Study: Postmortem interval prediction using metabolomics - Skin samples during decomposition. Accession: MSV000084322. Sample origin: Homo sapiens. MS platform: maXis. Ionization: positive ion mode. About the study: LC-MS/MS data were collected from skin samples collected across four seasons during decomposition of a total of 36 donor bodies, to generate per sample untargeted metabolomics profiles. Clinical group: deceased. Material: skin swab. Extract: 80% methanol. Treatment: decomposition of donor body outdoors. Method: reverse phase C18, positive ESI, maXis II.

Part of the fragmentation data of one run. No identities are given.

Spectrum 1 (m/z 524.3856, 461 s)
strong (>30%): 524.3881
medium (5-30%): 178.0813 184.0700 185.0677 227.2012 270.1420 284.2740 299.0564 339.2957 375.1085 407.2702 422.2008 423.2890 449.2137 504.4172 522.3543
weak (<5%): 283.2378 490.9341 522.3228

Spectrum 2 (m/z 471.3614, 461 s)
strong (>30%): 471.3552
medium (5-30%): 213.1146 219.1241 221.1702 261.1032 267.2452 292.2758 311.2658 315.0847 327.2179 430.9887 455.3432 469.4599
weak (<5%): 112.1143 337.0923 410.4768 429.0678

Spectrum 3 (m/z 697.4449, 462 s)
strong (>30%): 171.1378 199.1696 697.4501
medium (5-30%): 136.0126 172.1434 200.1707 201.1554 215.1667 309.2709
weak (<5%): 117.0926 171.0870 173.1440 182.0902 199.1086 224.1400 247.1180 256.2470 259.1853 265.2538 277.1922 279.2134 283.2545 288.8497 291.2053 300.2289 303.1844 372.2296 383.3138 385.2010 395.2434 419.2354 439.2455 473.3340 480.3407 491.3804 695.4556

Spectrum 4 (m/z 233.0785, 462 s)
strong (>30%): 233.0784
medium (5-30%): 192.9085

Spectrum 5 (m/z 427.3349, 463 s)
strong (>30%): 154.0851 161.0909 164.0717 187.1505 203.1230 218.1363 293.2434 392.2052 393.2950 407.0633 408.3126
medium (5-30%): 147.1164 323.6554

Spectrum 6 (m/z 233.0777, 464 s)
strong (>30%): 233.0777
weak (<5%): 203.0721

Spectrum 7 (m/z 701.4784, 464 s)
strong (>30%): 701.4736
medium (5-30%): 228.0609 337.0841 365.1410 699.4613
weak (<5%): 184.0768 203.1328 211.0645 213.1053 227.1173 232.2051 233.1231 244.1365 308.1875 310.2977 312.2767 340.2863 355.0402 361.2029 375.1519 380.2630 381.2260 417.1486 419.2303 419.3257 422.3458 445.2563 453.2939 505.3170 510.3370 542.3224 559.3533 566.2205 581.3099 618.4399 698.4056

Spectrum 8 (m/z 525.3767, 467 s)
strong (>30%): 523.3604 525.3761
medium (5-30%): 125.0253 171.1041 175.1413 188.0910 189.0038 203.1830 207.0750 211.0978 263.0183 267.1102 313.2831 337.0863 339.2421 367.3030 381.1497 510.3969 523.1728 523.2385 523.2794
weak (<5%): 152.1346 209.1145 211.1238 519.8532 523.5800

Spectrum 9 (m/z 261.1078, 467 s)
strong (>30%): 261.1042
medium (5-30%): 133.1082 230.1667

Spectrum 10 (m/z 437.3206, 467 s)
strong (>30%): 437.3201
medium (5-30%): 80.9472 137.1377 375.2324
weak (<5%): 91.0516 150.0979 247.8735 279.2308 321.2685 337.0884 353.1598 367.2084 377.2945 381.8120 384.3867 435.2464 435.3606

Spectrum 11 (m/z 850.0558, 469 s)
strong (>30%): 807.9910 850.0477
medium (5-30%): 167.9366 233.0787 239.9659 247.9227 263.1653 278.9602 319.9348 328.2342 348.9527 348.9852 363.0850 373.2299 476.2887 493.2060 495.3300 523.9831 535.2981 543.9182 552.3605 561.9328 571.3448 579.4353 583.9493 586.3853 587.2652 643.2999 675.9766 808.9460 809.0160 811.0150 847.5244 847.5806 848.3358 848.5415

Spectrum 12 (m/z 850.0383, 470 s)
strong (>30%): 808.0089
medium (5-30%): 177.1093 182.9687 192.0009 227.1224 237.1466 251.0455 269.9341 275.1813 314.0897 319.2159 324.2605 337.0881 337.1215 383.9513 395.2078 431.9579 449.2118 451.9552 471.9617 505.3388 513.9585 543.9607 563.9626 583.9831 675.9230 675.9893 685.3752 690.4456 692.4485 790.0176 807.8149 807.8596 808.9570 847.5337 847.5817

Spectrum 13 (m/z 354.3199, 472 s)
strong (>30%): 331.3095 332.3016 354.3226
medium (5-30%): 117.0779 119.0369 149.0937 157.0874 175.1481 184.0643 229.1217 280.2256 313.2915 317.1179 318.3302 327.1952 331.2724 337.2824 349.2379 349.2758 349.3273 352.2194 352.3595

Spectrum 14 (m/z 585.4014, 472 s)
strong (>30%): 585.3936
medium (5-30%): 109.1049 225.8793 227.1301 233.0733 245.1530 262.1417 283.2669 292.1498 303.1341 311.3012 328.3288 336.2736 358.9104 362.3163 365.1079 366.3003 377.3569 386.2424 409.3499 411.1686 411.2123 424.2798 493.3598 525.3295 532.0187 541.3760 565.3240 582.4219 582.5007 583.2933 583.3493 583.3900 583.4413
weak (<5%): 570.3281 578.3242

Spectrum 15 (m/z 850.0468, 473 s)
strong (>30%): 807.9443 808.0123 808.9932 850.0453
medium (5-30%): 175.9598 223.1297 225.0740 233.0513 234.9356 245.9173 248.8189 283.2481 337.1059 338.1066 380.9240 383.2890 383.3313 394.2034 407.2488 431.3181 498.3151 521.9905 535.2919 535.3386 543.8303 563.9604 564.9351 593.3230 635.4406 675.9771 693.8884 800.5985 808.9313 810.0221 846.3757 847.5022

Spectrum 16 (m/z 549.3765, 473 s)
strong (>30%): 171.1400 233.0725 337.0657 337.1114 423.1073 547.3464
medium (5-30%): 153.0942 201.1696 247.0940 327.0319 337.0436 338.0915 339.2930

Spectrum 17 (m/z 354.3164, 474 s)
strong (>30%): 313.2929 331.2935 354.3166
medium (5-30%): 95.0165 113.0801 131.0715 132.0937 149.1102 245.2121 284.2951 314.2513 315.2889 331.2303 332.3030 337.2651 350.2931 352.2234

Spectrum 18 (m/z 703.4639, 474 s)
strong (>30%): 365.1256 703.4570
medium (5-30%): 153.0142 212.2051 227.1256 229.0928 233.1109 239.1242 243.0802 249.1099 268.1328 268.2042 275.9345 279.0776 306.2498 326.3368 337.0507 337.1147 361.1711 365.0781 372.0806 389.0510 409.2242 413.1995 461.3589 470.3533 501.2956 519.1729 579.9863 589.3300 650.4440 671.4720 693.3948 701.2874 701.3872 701.4774

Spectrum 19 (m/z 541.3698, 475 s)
strong (>30%): 541.3678
medium (5-30%): 98.9868 151.0759 174.0219 212.0116 225.1166 257.0331 282.2606 337.2671 369.2089 427.1118 469.3091 470.3268 472.2271 479.3283 482.5065 491.5212 538.3878 538.4709 538.8608 539.1146 539.3646 539.4547
weak (<5%): 215.1802 285.8528 427.0708 538.2667 538.3334

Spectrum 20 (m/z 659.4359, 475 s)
strong (>30%): 659.4345
medium (5-30%): 117.0765 153.0913 164.1119 193.1651 287.9282 302.9438 323.1601 348.2148 365.1650 479.3184 489.1763 545.2967 657.3947
weak (<5%): 133.1053 228.9694 243.0644 246.1430 275.1429 277.2150 307.1799 309.1421 311.1443 319.1978 338.1184 347.1778 365.1184 369.2166 379.2569 517.2304 613.3327 639.4209 653.6536 656.3942 656.4818 657.4579

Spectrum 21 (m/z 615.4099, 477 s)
strong (>30%): 615.4045
weak (<5%): 207.1768 226.0382 251.2362 286.2449 291.1821 317.2378 317.3961 317.6935 321.1800 338.1034 346.1826 347.2133 359.1287 399.2282 427.3633 455.2944 561.2213 561.4245 605.4960 610.7641 612.2200 613.1552 613.3248 613.4078 613.4762

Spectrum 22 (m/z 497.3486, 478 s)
strong (>30%): 497.3449
medium (5-30%): 97.1020 107.0883 337.0867 337.1116 495.3059 495.7840
weak (<5%): 214.1389 230.0590 247.0722 254.1389 311.2767 333.2095 425.3324 443.2847 479.3447 482.3551 495.8266

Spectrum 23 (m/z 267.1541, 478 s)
strong (>30%): 267.1507
medium (5-30%): 80.9464 229.0860 231.0614

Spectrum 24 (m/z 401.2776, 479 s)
strong (>30%): 401.2770
medium (5-30%): 101.0623 156.0969 163.0716 219.2125 261.0860 311.2929 383.3289 399.3166
weak (<5%): 121.1030 159.1164 163.1082 168.0940 169.0881 177.1205 185.1360 193.1237 211.1494 248.1936 254.1886 271.2266 287.0953 363.3338 365.3337 366.8338 379.8957 382.3103 384.3242 385.2414

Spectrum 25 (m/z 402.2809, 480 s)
strong (>30%): 402.2791
medium (5-30%): 95.0893 101.0257 173.1272 197.0887 199.1455 215.1421 227.1834 230.2078 274.2172 365.3040 383.3206 383.3431 384.2998 384.3264 384.3650 397.0286 400.2841
weak (<5%): 189.1139 337.0720

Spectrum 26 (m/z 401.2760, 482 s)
strong (>30%): 401.2784
medium (5-30%): 120.9613 197.1319 399.2268 399.3026
weak (<5%): 163.0565 163.0843 164.0802 220.0884 221.1615 261.1120 353.3200 383.3279 390.1692

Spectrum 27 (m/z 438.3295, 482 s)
strong (>30%): 98.9841 239.1432 379.2903
medium (5-30%): 98.9303 98.9610 239.1094 312.2613 380.1442 380.2530 380.3128 421.3560 436.2736
weak (<5%): 280.1861 401.3347

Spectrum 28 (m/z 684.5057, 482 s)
strong (>30%): 159.0675 171.1107 175.0925 183.1379 217.1018 227.1196 228.0927 255.2246 305.1080 318.8209 319.2166 335.1389 338.0768 338.1059 365.1370 367.1215 391.3315 395.1664 417.2610 420.2324 423.1290 424.2504 424.3014 431.2264 445.2257 447.9278 484.3286 485.8650 593.3881 599.9451 635.4642 638.2891 639.9475 664.5870 681.4363 681.5732

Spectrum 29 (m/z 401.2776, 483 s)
strong (>30%): 401.2763
medium (5-30%): 332.2418 343.1439 399.3207
weak (<5%): 365.3173 383.2697 396.9120 399.2314 399.2853

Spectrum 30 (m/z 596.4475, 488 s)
strong (>30%): 311.2954 312.2980 596.4456
medium (5-30%): 107.0727 133.0756 183.9373 223.1935 224.0899 227.1148 252.0936 267.1091 274.8873 277.1727 279.1877 281.2121 297.1598 312.2401 313.2812 327.2071 407.3096 556.3856 559.5691 578.5077 593.4589 593.5120 594.4315
weak (<5%): 279.1021 311.8648 339.3176 590.7546 592.6942

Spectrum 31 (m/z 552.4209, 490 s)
strong (>30%): 311.2872 552.4227
medium (5-30%): 111.0798 161.1000 225.0730 255.1527 312.3060 313.2677 327.2077 385.0993 549.3586 550.4984
weak (<5%): 93.0763 233.1874 270.1689 293.3010 312.1931 312.2846 323.2336 337.0990 339.2924 400.0033 509.4030 546.7841 547.5463 549.4165 550.7593

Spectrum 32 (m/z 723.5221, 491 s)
strong (>30%): 171.1367 227.1992
medium (5-30%): 172.1409 228.2022
weak (<5%): 171.0626 171.0927 215.1559 227.1197 229.2083 259.1926 271.2135 303.2188 315.2378 343.1543 359.2736 723.5287

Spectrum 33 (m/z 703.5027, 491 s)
strong (>30%): 701.4785
medium (5-30%): 701.3777 703.4930
weak (<5%): 171.1031 197.1145 253.1468 281.2072 337.1139 345.0706 365.1437 405.2468 419.3493 423.2216 425.2704 449.3144 483.2944 505.3161 529.3278 530.3474 579.3086 585.3887 640.4221 665.5931 686.4550 701.2841

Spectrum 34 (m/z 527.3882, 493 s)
strong (>30%): 527.3845
medium (5-30%): 209.1145 283.2654 331.3437
weak (<5%): 110.1006 227.1256 260.1461 319.2300 341.2985 349.2567 363.3213 367.2336 398.9267 510.3777 511.3818 516.9489 524.3884 525.5344

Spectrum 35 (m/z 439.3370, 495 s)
strong (>30%): 98.9853 439.3369
medium (5-30%): 239.1450 261.1178 379.3034
weak (<5%): 328.2806 373.0328 379.2479 380.0261 401.2286 401.2652 402.2862

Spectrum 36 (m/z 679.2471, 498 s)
strong (>30%): 337.1101 365.1331
medium (5-30%): 121.0668 121.1055 133.0567 171.1282 175.0988 175.1395 214.1183 227.1911 251.1754 255.1539 265.2627 274.0897 355.2269 366.1406 367.1428 367.2217 389.2422 423.3468 443.9333 505.3325 505.3519 677.3870 677.4617
weak (<5%): 173.1539 227.1112 233.1797 253.1579 338.0497 366.0373 387.2471 447.2882 462.2965 475.3484 564.4361

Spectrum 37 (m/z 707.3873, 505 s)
strong (>30%): 337.1096 365.1377
medium (5-30%): 195.1001 227.1969 229.1552 233.0837 233.2279 279.0879 294.9731 307.2727 319.2237 337.0390 353.9649 360.2884 364.9780 365.3394 366.1371 367.1218 367.1513 404.1831 449.2537 454.3592 454.8028 461.2201 472.3580 481.2792 487.3031 507.3391 549.3729 563.4032 631.4914 672.4760 693.4741 704.4942 705.3109 705.4086

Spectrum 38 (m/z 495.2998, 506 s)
strong (>30%): 109.1012 135.1046 171.1404 195.1058 216.9323 239.2465 286.8052 299.1393 354.8044 458.4081 473.3802 475.2737 476.4657 493.2957 493.3459

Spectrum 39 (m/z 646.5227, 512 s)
strong (>30%): 226.2112 646.5209
medium (5-30%): 167.0723 167.0931 198.1806 227.1548 227.2015 228.0918 228.1305 228.2266 254.2496 255.2424 258.2157 272.1582 282.1998 282.2751 335.2664 336.9989 337.0906 353.2668 353.3269 354.2380 355.2245 359.2938 371.2473 411.3528 446.2920 465.3032 496.4320 521.3779 522.4217 629.4828 643.4141 644.4659 644.5403
weak (<5%): 354.2766

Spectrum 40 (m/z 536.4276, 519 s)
strong (>30%): 536.4219
medium (5-30%): 281.2987 282.2779 533.4572
weak (<5%): 93.0721 173.0897 208.1650 226.9622 278.1785 279.1664 299.3080 308.2967 334.2409 414.2266 422.2694 458.2751 471.7985 519.3807 532.9432 534.0995 534.4075 534.4695
